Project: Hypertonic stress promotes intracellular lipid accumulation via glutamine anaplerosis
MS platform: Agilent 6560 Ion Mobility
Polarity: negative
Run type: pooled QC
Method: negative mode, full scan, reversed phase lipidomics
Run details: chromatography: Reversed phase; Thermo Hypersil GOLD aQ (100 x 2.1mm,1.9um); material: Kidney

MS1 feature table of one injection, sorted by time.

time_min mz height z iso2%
18.34 329.0045 1.4e4 - -
18.34 787.0455 1.3e4 - -
18.34 241.0054 1.3e4 - -
18.34 889.0542 1.2e4 - -
18.34 1404.9911 1.1e4 - -
18.34 1045.0632 1.0e4 - -
18.34 1141.0766 8.4e3 - -
18.35 547.0244 1.8e4 - -
18.35 198.9998 8.7e3 - -
18.37 467.0162 1.6e4 - -
18.37 244.9942 1.4e4 - -
18.37 681.0345 1.3e4 - -
18.37 779.0454 1.3e4 - -
18.37 1061.0655 9.9e3 - -
18.37 1075.0666 9.7e3 - -
18.37 717.7454 8.5e3 - -
18.39 441.0112 1.6e4 - -
18.39 377.0089 1.4e4 - -
18.39 717.0411 1.3e4 - -
18.39 911.0564 1.1e4 - -
18.40 859.0514 1.3e4 - -
18.40 305.0202 1.2e4 - -
18.42 425.0127 1.4e4 - -
18.42 695.0351 1.4e4 - -
18.42 266.9985 1.3e4 - -
18.42 971.0589 1.1e4 - -
18.42 991.0629 1.1e4 - -
18.42 212.9966 1.1e4 - -
18.42 1129.0742 9.2e3 - -
18.42 1165.0760 7.8e3 - -
18.44 264.9908 1.3e4 - -
18.44 833.0498 1.3e4 - -
18.44 265.0085 9.8e3 - -
18.44 1139.0753 8.4e3 - -
18.45 593.0299 1.5e4 - -
18.45 903.0553 1.2e4 - -
18.45 1149.0754 8.4e3 - -
18.47 254.9929 1.7e4 - -
18.47 477.0192 1.6e4 - -
18.47 1375.9613 1.3e4 1 -
18.47 523.0177 1.2e4 - -
18.47 218.9974 1.0e4 - -
18.49 273.0064 1.2e4 - -
18.49 357.1902 8.5e3 - -
18.49 1193.0819 7.9e3 - -
18.50 549.0229 1.5e4 - -
18.50 625.0326 1.4e4 - -
18.50 1001.0607 1.0e4 - -
18.52 631.0300 1.4e4 - -
18.52 853.0514 1.2e4 - -
18.52 925.0576 1.2e4 - -
18.52 271.0040 1.1e4 - -
18.52 1107.0705 8.9e3 - -
18.54 531.0215 1.5e4 - -
18.54 298.9997 1.5e4 - -
18.54 753.0440 1.4e4 - -
18.54 1179.0771 7.8e3 - -
18.55 331.0024 1.8e4 - -
18.55 679.0361 1.5e4 - -
18.55 801.0471 1.4e4 - -
18.55 284.9967 1.4e4 - -
18.55 829.0498 1.4e4 - -
18.55 877.0532 1.2e4 - -
18.55 1007.0640 1.0e4 - -
18.55 212.9990 9.9e3 - -
18.55 178.9942 9.5e3 - -
18.57 513.0214 1.5e4 - -
18.57 1113.0737 9.0e3 - -
18.59 731.0405 1.3e4 - -
18.59 264.9911 1.3e4 - -
18.59 1442.0119 9.6e3 1 -
18.60 379.0087 1.6e4 - -
18.60 573.0269 1.4e4 - -
18.60 407.0099 1.4e4 - -
18.60 555.0238 1.4e4 - -
18.60 999.0622 1.1e4 - -
18.60 257.1384 9.6e3 - -
18.62 305.0057 1.4e4 - -
18.62 915.0561 1.2e4 - -
18.64 220.9850 1.1e4 - -
18.64 170.9873 8.3e3 - -
18.65 274.9982 1.6e4 - -
18.65 595.0265 1.5e4 - -
18.65 883.0536 1.2e4 - -
18.65 255.0062 1.2e4 - -
18.65 969.0607 1.1e4 - -
18.69 491.0187 1.5e4 - -
18.69 292.9979 1.3e4 - -
18.70 264.9953 1.5e4 - -
18.70 429.0155 1.5e4 - -
18.70 411.0128 1.4e4 - -
18.70 639.0344 1.4e4 - -
18.70 214.9953 1.0e4 - -
18.70 1344.9104 7.8e3 - -
18.72 283.0038 1.4e4 - -
18.72 273.0098 1.3e4 - -
18.72 927.0582 1.1e4 - -
18.72 357.1897 7.9e3 - -
18.74 519.0227 1.7e4 - -
18.74 865.0526 1.2e4 - -
